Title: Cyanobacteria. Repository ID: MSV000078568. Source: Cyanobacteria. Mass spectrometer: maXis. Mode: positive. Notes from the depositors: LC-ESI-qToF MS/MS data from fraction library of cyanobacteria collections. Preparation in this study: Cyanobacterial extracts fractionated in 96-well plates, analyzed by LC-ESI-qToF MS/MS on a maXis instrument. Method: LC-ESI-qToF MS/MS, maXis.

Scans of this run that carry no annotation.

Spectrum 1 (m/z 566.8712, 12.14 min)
WEAK, up to 15%:
188.9998 228.0749 294.2561 321.2866 332.2904 365.2487 464.7501 500.8062 507.4658 522.8121 529.5713 530.5677 531.0657 547.5969 563.7414 564.7408 564.8732
MEDIUM, 15 to 50%:
229.0681 256.2652 295.0828 534.8939 563.6486 564.6084 564.6440
STRONG, over 50%:
159.0407 227.0626 363.1017 431.1230

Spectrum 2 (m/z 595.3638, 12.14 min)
WEAK, up to 15%:
127.0929 159.0415 213.2476 243.2422 350.3312 547.5363 578.8541 592.9431 593.5607
MEDIUM, 15 to 50%:
139.1033 227.0618 269.0887 297.2275 363.1040 403.4311 404.4433 452.3671 461.0882 471.4515 492.7830 526.5499 527.5714 541.6042 570.7171 576.8874 593.6426 593.7182
STRONG, over 50%:
525.5419

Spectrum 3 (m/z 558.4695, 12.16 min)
MEDIUM, 15 to 50%:
333.2702 357.3137 421.0887 556.6675
STRONG, over 50%:
108.0139 122.1529 169.0394 217.0236 227.0656 235.2031 273.2776 275.3018 335.3703 353.0706 353.2352 389.4476 433.3819 437.3860 467.5126 493.5039 495.4648 513.5842 513.7531 529.5656 555.5692 556.1346 556.5451 556.7610

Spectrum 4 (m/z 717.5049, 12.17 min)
MEDIUM, 15 to 50%:
165.1667 165.2051 187.1322 227.0586 241.2743 257.2375 382.3424 447.4683 448.1231 457.5079 551.4595 584.1476 605.7045 650.7951 650.8582 651.8044 695.8591 713.8085 713.9919 714.8010 714.8444 715.0564 715.1135 715.7400
STRONG, over 50%:
159.0396 649.7880 715.8481 715.9337

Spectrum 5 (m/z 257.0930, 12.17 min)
STRONG, over 50%:
210.1365 239.2594 255.2365 255.2901

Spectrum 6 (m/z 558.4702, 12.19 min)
STRONG, over 50%:
111.0942 121.1591 149.0886 197.2050 217.0210 227.0637 266.0944 284.9590 286.2440 287.2823 295.0915 301.3203 347.3365 367.9912 402.3745 420.8746 422.1375 493.3661 500.7288 509.7806 509.9919 510.7910 514.6733 527.5834 555.5692 555.6649 556.5676 556.6517

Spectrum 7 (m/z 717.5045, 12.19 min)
MEDIUM, 15 to 50%:
121.1570 173.1652 178.1887 196.1916 217.2088 223.1666 227.0630 229.2471 244.0608 245.2720 376.4402 381.4506 414.4347 431.1298 439.3523 448.1077 461.5011 514.6914 584.1490 629.7531 696.8729 698.0347 713.8124 714.7921 715.7669
STRONG, over 50%:
541.7184 649.7966 715.8766

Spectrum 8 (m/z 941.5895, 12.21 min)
MEDIUM, 15 to 50%:
161.0953 212.2272 215.2626 307.0494 315.3790 363.1050 497.5499 499.1504 523.8691 588.3127 589.5059 589.5446 685.7073 687.2335 742.2355 771.2062 839.2444 938.1490
STRONG, over 50%:
227.0624 527.4711 606.1783 610.5751 659.6854 663.5508 685.5765 938.0142 939.3616 940.0162

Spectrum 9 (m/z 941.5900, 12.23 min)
MEDIUM, 15 to 50%:
161.1419 400.4495 466.7644 511.4596 518.4568 522.6079 522.8521 524.7352 566.5638 567.1449 587.5450 594.5477 636.4456 660.6785 665.5979 686.6932 732.9197 925.9841 937.9863 938.0611 939.2955
STRONG, over 50%:
159.0378 227.0603 266.0894 363.0982 659.6874 663.5729 685.7045

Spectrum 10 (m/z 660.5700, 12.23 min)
MEDIUM, 15 to 50%:
136.1792 145.1664 150.1978 151.1951 159.0413 215.2491 217.2191 227.0615 236.2578 246.2066 251.0686 257.1835 425.4417 457.0626 513.4649 518.8240 535.5427 572.0726 573.8356 627.5031 640.7315 656.0085 658.4376 658.6915 658.8427
STRONG, over 50%:
657.6791 657.8367 658.8911

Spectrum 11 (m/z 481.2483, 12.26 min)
MEDIUM, 15 to 50%:
209.2136
STRONG, over 50%:
149.1770 173.1922 176.0146 176.0358 341.3232 342.3352 373.3914 411.4169 414.4467 441.5124 456.6598 478.0289 478.4555 479.4762 479.5258

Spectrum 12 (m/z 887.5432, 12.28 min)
WEAK, up to 15%:
467.7620 503.4873 515.4899 532.4969 541.4874 547.4930 548.4996 550.5135 560.5009 575.5404 576.5392 593.5480 607.5382 611.5681 870.9701 871.9657 885.2095 885.9713
MEDIUM, 15 to 50%:
466.7559 531.4909 549.5101 559.4974 592.5452 608.5538 610.5636 869.9725
STRONG, over 50%:
591.5414 609.5607

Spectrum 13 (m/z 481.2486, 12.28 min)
MEDIUM, 15 to 50%:
175.0230 209.1329 221.2384 254.2635 266.0819 277.0676 277.1637 286.0862 312.2367 343.2915 343.9134 345.1741 349.2349 415.4766 418.1955 423.4428 436.6981 442.5077 443.5175 446.9913 478.4423 478.5378 479.0042
STRONG, over 50%:
227.0590 413.4542 441.5053 479.4675 479.5256

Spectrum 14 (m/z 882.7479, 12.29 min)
WEAK, up to 15%:
466.7566 467.7629 485.4657 503.4818 515.4890 532.4998 536.5050 547.5090 548.5004 550.5168 558.4935 560.4994 575.5319 577.5206 590.5344 606.5494 607.5419 610.5590 815.9011 816.8960 869.9667
MEDIUM, 15 to 50%:
531.4935 549.5075 559.5015 592.5455 608.5529
STRONG, over 50%:
591.5421 609.5604

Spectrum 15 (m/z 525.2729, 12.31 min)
WEAK, up to 15%:
122.9348 135.0752 184.9758 215.9644 223.1940 227.0979 241.2057 243.1977 256.0984 257.2497 273.2604 303.9421 364.3763 388.3435 389.2345 427.4627 455.5266 456.4854 457.4895 459.1560 465.7355 506.7413 521.8210 522.7592 523.4692 523.5239 523.6219
STRONG, over 50%:
522.8482

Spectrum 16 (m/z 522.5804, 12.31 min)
MEDIUM, 15 to 50%:
130.0538 133.1526 177.2025 184.9731 190.2050 217.0276 310.2877 315.3363 335.2164 337.3007 353.3840 382.3687 386.0873 386.1303 386.3768 455.4908 486.0180 489.7053 503.6143 519.5490
STRONG, over 50%:
253.0113 506.7299 520.8289 522.5800

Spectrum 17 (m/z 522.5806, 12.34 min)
MEDIUM, 15 to 50%:
113.0830 227.0015 279.1554 317.9737 330.9263 331.9409 388.9294 391.3983 405.2136 409.0449 455.4242 456.4187 482.4898 506.6196 507.0999 517.8008 519.9544 520.4577
STRONG, over 50%:
520.7035

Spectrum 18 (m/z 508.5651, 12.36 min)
MEDIUM, 15 to 50%:
127.0426 216.0948 221.1146 233.0679 256.3021 257.2667 284.2889 284.3258 308.7070 317.1596 375.1795 383.1819 420.4603 421.2133 439.1663 443.2211 459.2043 460.2156 469.3514 505.5540 505.8225 506.1404 506.3911 506.4673
STRONG, over 50%:
203.1814 256.2717 270.3162 437.2336

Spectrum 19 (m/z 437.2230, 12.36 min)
MEDIUM, 15 to 50%:
232.9798 434.2918 435.3614
STRONG, over 50%:
141.1323 149.0180 151.0388 265.9738 320.8671 367.0136 371.1620 374.2626 425.2853 434.3436 435.2179 435.2925

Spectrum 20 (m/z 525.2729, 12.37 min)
WEAK, up to 15%:
107.9618 298.1685 299.1900 388.8551 395.1876 487.3959 492.5457
MEDIUM, 15 to 50%:
109.1021 175.9592 184.8898 203.1076 232.9750 242.2439 252.9247 257.1326 270.2752 284.3023 337.1571 390.2656 441.2624 455.7692 456.1304 456.3089 457.0915 522.5054 523.5067
STRONG, over 50%:
522.5940 523.5967

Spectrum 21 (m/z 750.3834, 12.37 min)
WEAK, up to 15%:
215.1071 216.9176 224.1553 265.1338 281.1301 376.2557 466.5339 467.3008 546.0380 617.8572 625.4814 653.3106 684.4430 688.1896 693.3412 694.3334 713.3800 715.4087 720.4158 746.8431 747.4070 747.8388 748.5837 748.8456
MEDIUM, 15 to 50%:
712.3773
STRONG, over 50%:
709.3759 710.3801 711.3772

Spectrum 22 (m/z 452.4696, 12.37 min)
MEDIUM, 15 to 50%:
179.0269 200.2044 256.2621 273.0536 283.1693 336.8320 397.3785 435.2712 449.2876 450.1823
STRONG, over 50%:
116.1042 158.9619 184.8898 228.2363 231.0790 245.1955 306.1597 320.1794 323.3244 326.3409 385.2611 393.2632 413.2648 449.3346 450.2361

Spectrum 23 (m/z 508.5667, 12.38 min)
MEDIUM, 15 to 50%:
227.8884 252.1897 256.2257 257.2295 370.0274 372.0550 381.0790 418.0810 422.0983 437.1139 439.1316 451.6530 464.3831 470.9724 495.2373 505.4071
STRONG, over 50%:
105.0363 226.8852 243.0530 374.8237 419.1233 439.0167 470.2058 505.0834 505.1392 505.1949 506.3971 506.4286

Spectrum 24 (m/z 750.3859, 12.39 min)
WEAK, up to 15%:
164.9691 225.1033 265.8893 321.1655 339.0931 362.8283 401.0770 447.8508 467.3838 468.2360 495.4543 523.0593 613.8101 631.2375 693.1515 694.1512 695.1510 709.8961 713.1923 746.6237 747.2543 747.5426 747.6483 748.2652
MEDIUM, 15 to 50%:
712.1819
STRONG, over 50%:
709.1793 710.1824 711.1798

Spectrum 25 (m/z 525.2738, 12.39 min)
MEDIUM, 15 to 50%:
123.0664 184.8435 189.0002 199.0750 216.8655 226.8892 240.1611 242.1728 243.0779 252.8632 268.1916 270.2289 271.2504 289.0840 296.1845 324.9674 441.1093 452.0633 459.0797 482.1029 504.4105 521.4268 521.4586 522.1268 523.1367 523.2632
STRONG, over 50%:
522.4484 523.4506

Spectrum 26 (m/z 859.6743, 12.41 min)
MEDIUM, 15 to 50%:
131.0143 216.9817 226.8248 252.9271 291.0302 292.9885 294.9602 308.9509 316.9900 322.9690 392.0941 441.0514 449.0371 461.1014 463.0480 466.2713 467.9774 573.1575 645.1351 669.1684 685.1839 715.1822 719.4431 757.1841 813.0136
STRONG, over 50%:
180.9462 377.0525 857.2068

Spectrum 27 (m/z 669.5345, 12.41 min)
WEAK, up to 15%:
129.9189 150.0444 151.0011 158.8726 186.0329 243.0385 272.0443 301.1256 305.0153 311.1168 320.6847 362.7184 376.0074 387.1262 397.8472 430.6747 466.3132 495.1801 498.0309 583.0311 620.9413 626.1530 668.0309
MEDIUM, 15 to 50%:
226.8193 388.0864 389.0860 667.0309
STRONG, over 50%:
387.0799

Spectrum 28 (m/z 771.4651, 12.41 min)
WEAK, up to 15%:
108.0195 158.8746 431.0623 466.2530 724.2969
MEDIUM, 15 to 50%:
227.8251 257.9982 265.8205 321.0803 342.0686 347.0840 347.2175 362.7286 363.0388 422.1205 430.6696 432.1369 450.9913 491.8121 566.5703 567.5744 569.1302 581.8691 634.5306 713.0960 768.9965 769.5980
STRONG, over 50%:
226.8234

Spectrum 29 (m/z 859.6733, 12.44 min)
MEDIUM, 15 to 50%:
343.0428 366.0114 367.0361 427.9393 436.0693 441.0584 450.0396 450.0691 533.0858 535.0693 573.1511 589.1125 590.1179 643.1256 697.1294 714.2323 757.1756
STRONG, over 50%:
180.9431 206.9865 226.8278 271.7506 438.1241 461.1042 477.0547 585.1249 857.0995 857.2053 857.2190

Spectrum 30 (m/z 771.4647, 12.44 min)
MEDIUM, 15 to 50%:
230.8609 238.0104 281.0277 288.9955 294.7656 299.1042 313.0966 438.0533 467.2917 494.2907 501.0844 526.5318 566.5787 568.5834 576.4762 634.5117 642.6484 700.9905 727.2296 755.1741 767.2365 767.3038 768.1091
STRONG, over 50%:
158.8780 226.8260 362.7228 430.6788 769.1964
